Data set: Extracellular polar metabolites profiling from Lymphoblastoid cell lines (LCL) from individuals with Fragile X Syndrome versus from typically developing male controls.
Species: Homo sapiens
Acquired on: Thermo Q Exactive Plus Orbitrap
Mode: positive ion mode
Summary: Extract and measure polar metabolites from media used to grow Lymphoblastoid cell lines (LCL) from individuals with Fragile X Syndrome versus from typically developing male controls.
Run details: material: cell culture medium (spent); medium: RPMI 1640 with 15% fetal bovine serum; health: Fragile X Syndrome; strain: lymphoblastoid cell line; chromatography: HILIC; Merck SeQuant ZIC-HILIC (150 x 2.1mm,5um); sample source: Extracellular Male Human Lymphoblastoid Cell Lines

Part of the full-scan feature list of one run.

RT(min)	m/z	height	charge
2.57	74.080	4.7e4	-
2.60	182.084	6.7e4	-
2.60	132.981	4.8e4	-
2.60	114.104	4.8e4	-
2.60	170.117	4.6e4	-
2.62	178.086	9.6e4	-
2.62	426.140	7.6e4	-
2.62	311.080	5.9e4	-
2.62	83.050	3.0e4	-
2.65	144.048	1.5e5	-
2.65	127.050	4.5e4	-
2.67	107.967	8.3e4	-
2.67	116.082	4.4e4	-
2.67	139.018	4.2e4	-
2.67	157.994	4.1e4	-
2.67	198.185	3.0e4	-
2.70	155.093	5.7e4	-
2.70	154.912	4.2e4	-
2.70	124.043	3.4e4	-
2.70	436.341	3.2e4	-
2.70	224.881	3.2e4	-
2.70	144.065	2.7e4	-
2.72	127.039	3.3e5	-
2.72	152.082	2.0e5	-
2.72	142.050	1.3e5	-
2.72	76.040	1.1e5	-
2.72	227.175	1.0e5	-
2.72	360.362	6.4e4	-
2.72	117.066	5.4e4	-
2.72	173.128	4.4e4	-
2.72	272.185	3.5e4	-
2.72	207.017	2.8e4	-
2.74	130.097	7.3e4	-
2.74	355.062	4.5e4	-
2.74	154.122	3.3e4	-
2.77	332.330	3.3e5	1
2.77	226.107	1.6e5	-
2.77	249.134	9.2e4	-
2.77	238.045	7.2e4	-
2.77	173.165	4.5e4	-
2.77	98.984	4.2e4	-
2.77	188.110	3.9e4	-
2.77	146.154	3.9e4	-
2.77	150.091	3.9e4	-
2.77	164.107	3.6e4	-
2.77	237.134	3.5e4	-
2.79	178.109	5.5e4	-
2.79	184.169	3.8e4	-
2.79	126.077	3.2e4	-
2.79	201.123	3.2e4	-
2.82	171.185	1.2e5	-
2.82	138.091	8.1e4	-
2.82	315.328	3.6e4	-
2.82	169.170	3.0e4	-
2.84	153.113	3.8e4	-
2.84	206.103	3.5e4	-
2.84	188.107	3.5e4	-
2.84	150.077	3.4e4	-
2.86	133.079	3.8e4	-
2.86	161.096	3.7e4	-
2.86	160.983	2.9e4	-
2.86	163.123	2.7e4	-
2.89	234.917	4.3e4	-
2.89	121.040	3.1e4	-
2.89	135.092	3.0e4	-
2.89	180.076	2.6e4	-
2.91	120.056	5.3e4	-
2.91	110.097	3.9e4	-
2.91	220.119	3.6e4	-
2.91	140.069	3.3e4	-
2.91	114.037	3.2e4	-
2.91	93.041	2.7e4	-
2.91	152.107	2.6e4	-
2.91	257.149	2.6e4	-
2.94	167.118	5.1e4	-
2.94	201.196	4.6e4	-
2.94	150.055	3.9e4	-
2.94	130.164	3.4e4	-
2.94	196.097	3.1e4	-
2.96	265.075	9.6e4	-
2.96	168.123	4.0e4	-
2.96	339.263	3.4e4	-
2.96	156.158	3.4e4	-
2.99	186.185	4.3e4	-
2.99	185.184	2.9e4	-
2.99	196.108	2.6e4	-
3.01	161.071	4.8e4	-
3.01	287.080	3.6e4	-
3.03	206.138	2.6e5	-
3.03	296.044	4.9e4	-
3.03	118.069	4.2e4	-
3.03	183.185	3.3e4	-
3.03	125.090	2.9e4	-
3.03	88.051	2.5e4	-
3.06	211.107	1.3e5	-
3.06	203.081	6.3e4	-
3.06	187.098	4.0e4	-
3.06	221.016	4.0e4	-
3.06	388.253	3.6e4	-
3.06	187.060	3.0e4	-
3.08	181.108	1.3e5	-
3.08	224.029	6.9e4	-
3.08	315.327	4.3e4	-
3.08	551.630	3.5e4	-
3.08	83.050	2.7e4	-
3.11	150.128	5.4e4	-
3.11	194.103	3.2e4	-
3.13	105.034	1.2e5	-
3.13	174.055	9.3e4	-
3.13	116.053	3.8e4	-
3.13	199.107	3.7e4	-
3.13	664.455	2.9e4	-
3.13	99.100	2.5e4	-
3.16	180.065	8.5e4	-
3.16	76.076	4.5e4	-
3.16	302.123	3.1e4	-
3.16	201.123	2.8e4	-
3.18	399.027	1.7e5	-
3.18	214.971	3.7e4	-
3.18	484.004	3.2e4	-
3.20	260.185	2.0e5	-
3.20	358.233	5.2e4	-
3.20	421.008	3.1e4	-
3.23	211.119	6.7e4	-
3.23	753.081	4.8e4	-
3.23	101.116	4.1e4	-
3.25	182.084	3.0e4	-
3.25	170.129	2.6e4	-
3.28	146.060	8.8e4	-
3.28	400.029	5.5e4	-
3.28	161.082	4.9e4	-
3.28	206.103	3.8e4	-
3.30	425.137	3.0e5	-
3.30	164.082	1.1e5	-
3.30	119.060	1.1e5	-
3.30	186.112	7.7e4	-
3.30	237.134	7.4e4	-
3.30	235.119	6.1e4	-
3.30	142.097	6.0e4	-
3.30	560.470	4.5e4	-
3.30	207.124	4.4e4	-
3.30	186.124	3.3e4	-
3.30	133.133	3.2e4	-
3.30	168.138	3.1e4	-
3.30	157.994	3.1e4	-
3.32	124.052	2.2e5	-
3.32	113.082	5.6e4	-
3.32	265.118	5.0e4	-
3.32	149.071	4.2e4	-
3.32	85.040	4.1e4	-
3.32	198.123	4.1e4	-
3.32	88.095	4.0e4	-
3.32	100.087	4.0e4	-
3.32	218.211	3.9e4	-
3.32	214.180	2.8e4	-
3.35	184.108	6.6e4	-
3.35	179.073	5.8e4	-
3.35	144.065	5.1e4	-
3.35	168.102	4.9e4	-
3.35	140.070	4.1e4	-
3.35	203.139	3.9e4	-
3.35	163.112	3.8e4	-
3.35	206.084	3.5e4	-
3.35	152.107	3.5e4	-
3.35	124.039	3.3e4	-
3.35	115.050	3.0e4	-
3.37	97.040	2.0e5	-
3.37	123.092	9.8e4	-
3.37	225.123	4.2e4	-
3.37	234.918	3.5e4	-
3.37	302.123	2.7e4	-
3.40	150.058	1.1e5	-
3.40	160.097	8.7e4	-
3.40	252.053	8.2e4	-
3.40	168.090	6.8e4	-
3.40	177.077	4.7e4	-
3.40	126.077	3.8e4	-
3.40	86.084	2.9e4	-
3.40	93.041	2.9e4	-
3.40	375.223	2.8e4	-
3.42	127.039	6.4e4	-
3.42	263.081	5.7e4	-
3.42	114.104	4.2e4	-
3.42	315.327	3.0e4	-
3.42	245.149	3.0e4	-
3.42	156.113	2.9e4	-
3.45	272.185	6.0e4	-
3.45	181.097	5.0e4	-
3.45	144.077	3.0e4	-
3.47	290.102	1.2e5	-
3.47	330.165	6.4e4	-
3.47	164.107	3.0e4	-
3.49	126.066	3.3e5	-
3.49	154.086	9.9e4	-
3.49	163.075	4.3e4	-
3.49	125.090	3.7e4	-
3.49	240.142	3.6e4	-
3.49	212.164	2.4e4	-
3.52	263.096	3.2e5	1
3.52	159.100	4.4e4	-
